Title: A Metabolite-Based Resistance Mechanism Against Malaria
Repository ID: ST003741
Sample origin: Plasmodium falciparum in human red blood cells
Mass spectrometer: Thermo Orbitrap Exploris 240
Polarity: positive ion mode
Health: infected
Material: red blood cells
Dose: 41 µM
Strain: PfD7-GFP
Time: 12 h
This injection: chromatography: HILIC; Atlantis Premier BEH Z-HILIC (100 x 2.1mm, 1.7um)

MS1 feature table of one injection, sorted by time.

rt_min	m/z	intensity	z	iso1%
16.74	803.575	2.2e5	-	-
16.74	840.831	2.2e5	-	-
16.74	804.103	2.1e5	-	-
16.74	895.055	2.0e5	-	-
16.74	803.840	1.5e5	-	-
16.74	188.128	1.5e5	-	-
16.75	842.220	5.6e5	-	-
16.75	846.219	5.1e5	-	-
16.75	844.887	4.8e5	1	61
16.75	844.054	4.0e5	3	136
16.75	794.841	3.7e5	-	-
16.75	896.701	3.4e5	-	-
16.75	841.944	3.2e5	3	204
16.75	851.445	2.8e5	-	-
16.75	887.408	2.7e5	-	-
16.75	888.469	2.7e5	-	-
16.75	846.330	2.6e5	-	-
16.75	806.736	2.6e5	-	-
16.75	794.472	2.5e5	-	-
16.75	851.385	2.4e5	-	-
16.75	795.525	2.3e5	-	-
16.75	887.880	2.2e5	-	-
16.75	837.331	2.2e5	-	-
16.75	857.770	1.7e5	-	-
16.75	898.049	1.7e5	-	-
16.75	803.365	1.6e5	-	-
16.75	803.732	1.6e5	-	-
16.77	893.292	5.9e5	-	-
16.77	758.250	5.1e5	1	71
16.77	892.351	4.5e5	-	-
16.77	845.164	4.4e5	-	-
16.77	837.997	3.8e5	-	-
16.77	800.524	3.8e5	-	-
16.77	890.117	3.2e5	-	-
16.77	796.683	2.6e5	-	-
16.77	889.350	2.1e5	-	-
16.77	291.976	1.3e5	-	-
16.78	758.350	5.5e5	-	-
16.78	799.579	5.3e5	1	54
16.78	758.550	5.0e5	-	-
16.78	894.703	4.1e5	-	-
16.78	892.470	4.0e5	-	-
16.78	839.941	3.6e5	-	-
16.78	759.699	3.4e5	-	-
16.78	850.168	3.3e5	-	-
16.78	844.219	3.2e5	-	-
16.78	893.702	2.6e5	-	-
16.78	758.201	2.5e5	-	-
16.78	887.467	2.4e5	-	-
16.78	843.109	2.4e5	-	-
16.78	895.288	2.3e5	-	-
16.78	845.275	2.2e5	-	-
16.78	850.447	2.2e5	-	-
16.78	850.609	2.2e5	-	-
16.78	848.273	2.1e5	-	-
16.78	890.233	1.8e5	-	-
16.78	896.407	1.8e5	-	-
16.78	839.330	1.5e5	-	-
16.80	892.527	4.6e5	-	-
16.80	839.107	4.4e5	-	-
16.80	844.943	4.4e5	-	-
16.80	839.054	3.7e5	-	-
16.80	839.221	3.1e5	-	-
16.80	894.583	3.1e5	-	-
16.80	799.787	3.0e5	-	-
16.80	843.053	2.7e5	-	-
16.80	760.599	2.6e5	-	-
16.80	845.717	2.6e5	-	-
16.80	800.683	2.4e5	-	-
16.80	760.399	2.3e5	-	-
16.80	838.441	2.3e5	-	-
16.80	893.820	2.2e5	-	-
16.80	839.440	2.1e5	-	-
16.80	756.450	1.9e5	-	-
16.80	803.470	1.7e5	-	-
16.81	721.193	6.0e5	-	-
16.81	758.600	4.0e5	-	-
16.81	794.577	3.2e5	-	-
16.81	723.239	3.0e5	-	-
16.81	800.314	3.0e5	-	-
16.81	798.632	2.2e5	-	-
16.81	765.353	1.5e5	-	-
16.83	893.468	4.0e5	-	-
16.83	795.208	3.1e5	-	-
16.83	797.842	2.7e5	-	-
16.83	858.338	2.4e5	-	-
16.83	794.999	2.4e5	-	-
16.83	723.429	2.4e5	-	-
16.83	838.332	2.1e5	3	132
16.83	802.734	1.9e5	-	-
16.83	795.789	1.7e5	-	-
16.83	888.939	1.4e5	-	-
16.84	891.352	3.0e5	-	-
16.84	796.421	2.8e5	-	-
16.84	846.663	2.3e5	-	-
16.84	846.384	2.2e5	-	-
16.84	850.558	2.1e5	-	-
16.84	896.819	2.0e5	-	-
16.84	843.221	2.0e5	-	-
16.84	838.554	1.9e5	-	-
16.84	847.220	1.8e5	-	-
16.84	756.299	1.5e5	-	-
16.86	844.718	3.5e5	-	-
16.86	799.683	2.9e5	-	-
16.86	800.472	2.7e5	-	-
16.86	839.499	2.6e5	2	136
16.86	794.947	2.0e5	-	-
16.87	840.889	2.2e5	-	-
16.87	805.475	2.2e5	-	-
16.87	848.218	1.9e5	-	-
16.89	858.171	2.0e5	-	-
16.89	758.101	2.0e5	-	-
16.89	887.997	1.8e5	-	-
16.89	765.453	1.3e5	-	-
16.89	795.104	1.3e5	-	-
16.91	844.830	3.6e5	-	-
16.91	891.410	2.2e5	-	-
16.91	613.158	2.2e5	-	-
16.91	805.635	2.2e5	-	-
16.91	895.464	2.0e5	-	-
16.92	756.599	3.0e5	-	-
16.92	846.718	2.4e5	-	-
16.92	858.226	2.2e5	-	-
16.92	838.608	1.9e5	3	190
16.92	74.060	1.5e5	-	-
16.92	848.051	1.4e5	-	-
16.92	803.629	1.3e5	-	-
16.94	799.052	3.1e5	-	-
16.94	802.365	3.1e5	-	-
16.94	889.998	3.1e5	-	-
16.94	858.114	2.9e5	-	-
16.94	779.335	2.9e5	-	-
16.94	840.110	2.8e5	-	-
16.94	723.192	2.4e5	-	-
16.94	887.703	1.9e5	-	-
16.94	845.940	1.9e5	-	-
16.94	760.498	1.8e5	-	-
16.94	813.268	1.7e5	-	-
16.94	758.651	1.2e5	-	-
16.95	805.687	3.2e5	-	-
16.95	805.793	2.4e5	-	-
16.95	779.700	2.3e5	-	-
16.95	759.701	2.1e5	-	-
16.95	801.364	2.0e5	-	-
16.95	723.145	1.9e5	-	-
16.95	61.039	1.0e5	-	-
16.97	797.789	2.5e5	-	-
16.97	887.349	2.3e5	-	-
16.97	838.386	2.1e5	-	-
16.97	798.842	1.7e5	-	-
16.97	889.468	1.7e5	-	-
16.97	793.313	1.4e5	-	-
16.98	846.773	3.7e5	-	-
16.98	796.474	3.3e5	-	-
16.98	794.577	2.9e5	-	-
16.98	759.149	2.7e5	-	-
16.98	798.526	2.7e5	-	-
16.98	721.478	2.4e5	-	-
16.98	846.607	2.3e5	-	-
16.98	886.466	2.2e5	-	-
16.98	757.702	2.1e5	-	-
16.98	885.633	1.9e5	-	-
16.98	793.261	1.8e5	-	-
16.98	88.568	1.6e5	-	-
16.98	858.617	1.3e5	-	-
16.98	88.585	1.1e5	-	-
17.00	893.937	3.2e5	-	-
17.00	800.050	3.1e5	-	-
17.00	797.684	2.9e5	-	-
17.00	894.290	2.5e5	-	-
17.00	850.503	2.2e5	-	-
17.00	839.552	2.1e5	-	-
17.00	794.050	2.1e5	1	73
17.00	885.466	2.1e5	-	-
17.00	844.996	2.1e5	-	-
17.00	836.998	1.4e5	-	-
17.00	857.168	1.3e5	-	-
17.01	844.440	4.6e5	-	-
17.01	842.054	3.8e5	-	-
17.01	805.477	3.4e5	-	-
17.01	721.097	3.2e5	-	-
17.01	802.418	3.2e5	-	-
17.01	846.829	3.1e5	-	-
17.01	756.501	2.9e5	-	-
17.01	64.016	2.6e5	-	-
17.01	805.529	2.2e5	-	-
17.01	758.750	1.6e5	-	-
17.01	847.218	1.3e5	-	-
17.01	758.601	1.3e5	-	-
17.01	136.061	1.2e5	-	-
17.01	714.726	1.1e5	-	-
17.03	842.166	4.4e5	-	-
17.03	893.759	3.9e5	-	-
17.03	840.722	3.6e5	-	-
17.03	813.110	2.4e5	-	-
17.03	758.050	2.4e5	-	-
17.03	798.631	2.3e5	-	-
17.03	839.833	2.3e5	-	-
17.03	837.275	1.7e5	-	-
17.03	849.387	1.4e5	-	-
17.03	897.111	1.2e5	-	-
17.04	850.224	3.0e5	-	-
17.04	799.944	2.7e5	-	-
17.04	805.582	2.4e5	-	-
17.04	896.643	2.3e5	-	-
17.04	847.107	2.0e5	-	-
17.04	847.052	1.9e5	-	-
17.04	896.408	1.9e5	-	-
17.04	759.752	1.7e5	-	-
17.04	887.232	1.7e5	-	-
17.04	837.107	1.7e5	-	-
17.04	795.579	1.7e5	-	-
17.04	759.800	1.7e5	-	-
17.04	892.821	1.5e5	-	-
17.04	88.556	1.4e5	-	-
17.04	845.829	1.2e5	-	-
17.04	892.702	1.2e5	-	-
17.06	846.662	3.1e5	-	-
17.06	893.877	2.8e5	-	-
17.06	896.701	2.8e5	-	-
17.06	799.735	2.5e5	-	-
17.06	802.471	2.4e5	-	-
17.06	802.260	1.8e5	-	-
17.06	794.208	1.7e5	-	-
17.06	794.420	1.6e5	-	-
17.06	897.818	1.5e5	-	-
17.06	837.387	1.3e5	-	-
17.07	893.818	2.6e5	-	-
17.07	813.057	2.3e5	-	-
17.07	723.431	2.2e5	-	-
17.07	886.410	1.7e5	-	-
17.07	850.114	1.5e5	-	-
17.09	894.113	3.9e5	-	-
17.09	842.111	3.9e5	-	-
17.09	894.054	3.2e5	-	-
17.09	844.552	3.2e5	-	-
17.09	888.292	3.1e5	-	-
17.09	894.171	2.9e5	-	-
17.09	799.000	2.6e5	-	-
17.09	794.103	2.5e5	-	-
17.09	756.351	2.2e5	-	-
17.09	890.118	2.0e5	-	-
17.09	843.000	1.9e5	-	-
17.09	887.585	1.8e5	-	-
17.09	846.552	1.7e5	3	189
17.09	762.147	1.4e5	-	-
17.09	88.550	1.1e5	-	-
17.11	759.251	3.5e5	-	-
17.11	896.583	2.3e5	-	-
17.11	813.162	2.2e5	-	-
17.11	758.501	2.1e5	-	-
17.11	837.886	2.0e5	-	-
17.11	845.385	1.9e5	-	-
17.11	839.888	1.8e5	-	-
17.11	837.830	1.7e5	-	-
17.11	760.448	1.5e5	-	-
17.11	802.630	1.3e5	-	-
17.12	846.940	4.7e5	-	-
17.12	799.997	3.8e5	-	-
17.12	841.889	3.5e5	-	-
17.12	844.663	2.9e5	-	-
17.12	893.995	2.5e5	-	-
17.12	890.292	2.0e5	-	-
17.12	895.642	2.0e5	-	-
17.12	757.751	1.7e5	-	-
17.12	755.050	1.7e5	-	-
17.12	93.464	1.6e5	-	-
17.12	225.126	1.3e5	-	-
17.12	800.893	1.2e5	-	-
17.12	845.493	1.2e5	-	-
17.14	794.894	4.1e5	-	-
17.14	796.737	3.4e5	-	-
17.14	844.274	3.2e5	-	-
17.14	890.058	3.2e5	-	-
17.14	839.610	2.9e5	-	-
17.14	799.786	2.8e5	-	-
17.14	800.156	2.8e5	-	-
17.14	891.705	2.4e5	-	-
17.14	796.684	2.4e5	-	-
17.14	888.822	2.2e5	-	-
17.14	721.049	1.7e5	-	-
17.14	892.410	1.5e5	-	-
17.14	794.262	1.4e5	-	-
17.15	721.288	4.7e5	-	-
17.15	721.145	4.1e5	-	-
17.15	839.167	3.5e5	-	-
17.15	891.586	2.7e5	-	-
17.15	838.275	2.6e5	-	-
17.15	885.578	2.2e5	-	-
17.15	888.999	2.1e5	-	-
17.15	756.401	1.9e5	-	-
17.15	838.609	1.7e5	-	-
17.15	93.494	1.6e5	-	-
17.15	812.951	1.3e5	-	-
17.15	720.525	1.3e5	-	-
17.17	844.497	3.7e5	-	-
17.17	800.102	3.5e5	-	-
17.17	799.892	3.3e5	-	-
17.17	802.522	3.2e5	-	-
17.17	797.948	3.0e5	-	-
17.17	894.348	2.9e5	-	-
17.17	721.526	2.8e5	-	-
17.17	845.886	2.4e5	-	-
17.17	796.527	2.2e5	-	-
17.17	798.738	2.1e5	-	-
17.17	795.526	1.9e5	-	-
17.17	813.319	1.6e5	-	-
17.17	759.850	1.5e5	-	-
17.17	803.368	1.5e5	-	-
17.17	88.580	1.4e5	-	-
17.17	889.409	1.3e5	-	-
17.17	756.250	1.3e5	-	-
17.18	839.109	3.9e5	-	-
17.18	850.559	2.7e5	-	-
17.18	894.230	2.2e5	-	-
17.18	846.163	1.8e5	-	-
17.18	847.995	1.6e5	-	-
17.18	896.290	1.5e5	-	-
17.18	760.249	1.4e5	-	-
17.20	794.789	3.7e5	-	-
17.20	844.774	2.9e5	-	-
17.20	896.524	2.5e5	-	-
17.20	794.947	2.1e5	-	-
17.20	779.792	1.9e5	-	-
17.20	846.221	1.7e5	-	-
17.20	896.170	1.5e5	-	-
17.20	849.771	1.3e5	-	-
17.21	838.164	3.3e5	-	-
17.21	888.233	2.9e5	-	-
17.21	838.555	2.8e5	1	69
17.21	800.260	2.6e5	-	-
17.21	843.332	2.2e5	-	-
17.21	793.841	1.8e5	-	-
17.21	798.789	1.7e5	-	-
17.21	892.645	1.4e5	-	-
17.21	762.096	1.3e5	-	-
17.21	886.585	1.2e5	-	-
17.21	303.883	9.5e4	-	-
17.23	799.158	4.9e5	-	-
17.23	887.998	2.4e5	-	-
17.23	857.268	2.4e5	2	103
17.23	847.164	2.1e5	-	-
17.23	888.880	1.6e5	-	-
17.23	758.351	1.4e5	-	-
17.23	886.292	1.4e5	-	-
17.23	801.629	1.1e5	-	-
17.23	158.961	9.5e4	-	-
17.24	796.369	4.4e5	-	-
17.24	844.607	3.6e5	-	-
17.24	723.336	3.5e5	-	-
17.24	846.995	3.4e5	-	-
17.24	756.450	3.0e5	-	-
17.24	844.329	2.7e5	-	-
17.24	800.366	2.4e5	-	-
17.24	190.979	2.2e5	-	-
17.24	793.946	2.0e5	-	-
17.24	794.580	2.0e5	-	-
17.24	896.760	1.9e5	-	-
17.24	760.348	1.9e5	-	-
17.24	887.291	1.7e5	-	-
17.24	760.147	1.7e5	-	-
17.24	88.574	1.7e5	-	-
17.24	758.050	1.7e5	-	-
17.24	723.240	1.4e5	-	-
17.24	756.701	1.4e5	-	-
17.24	889.117	1.4e5	-	-
17.26	796.052	4.0e5	-	-
17.26	796.106	3.9e5	-	-
17.26	888.056	2.9e5	-	-
17.26	841.999	2.7e5	-	-
17.26	888.467	2.4e5	1	49
17.26	894.525	2.1e5	-	-
17.26	688.548	2.0e5	-	-
17.26	896.818	1.9e5	-	-
17.26	759.752	1.6e5	-	-
17.26	723.145	1.5e5	-	-
17.27	721.335	3.9e5	-	-
17.27	805.636	2.7e5	-	-
17.27	798.946	2.2e5	-	-
17.27	893.701	2.1e5	-	-
17.27	839.442	2.0e5	2	80
17.27	837.774	2.0e5	-	-
17.27	813.267	1.8e5	-	-
17.27	797.842	1.7e5	-	-
17.27	885.524	1.6e5	1	64
17.27	759.998	1.6e5	-	-
17.27	848.829	9.3e4	-	-
17.29	838.219	4.3e5	-	-
17.29	837.941	2.8e5	2	51
17.29	857.569	2.6e5	-	-
17.29	794.736	2.5e5	-	-
17.29	843.219	1.6e5	-	-
17.29	837.109	1.6e5	-	-
17.29	844.997	1.6e5	-	-
17.29	887.174	1.5e5	-	-
17.29	838.331	1.3e5	-	-
17.29	836.440	1.2e5	-	-
17.29	93.501	1.1e5	-	-
17.29	889.177	9.1e4	-	-
17.30	888.349	2.5e5	-	-
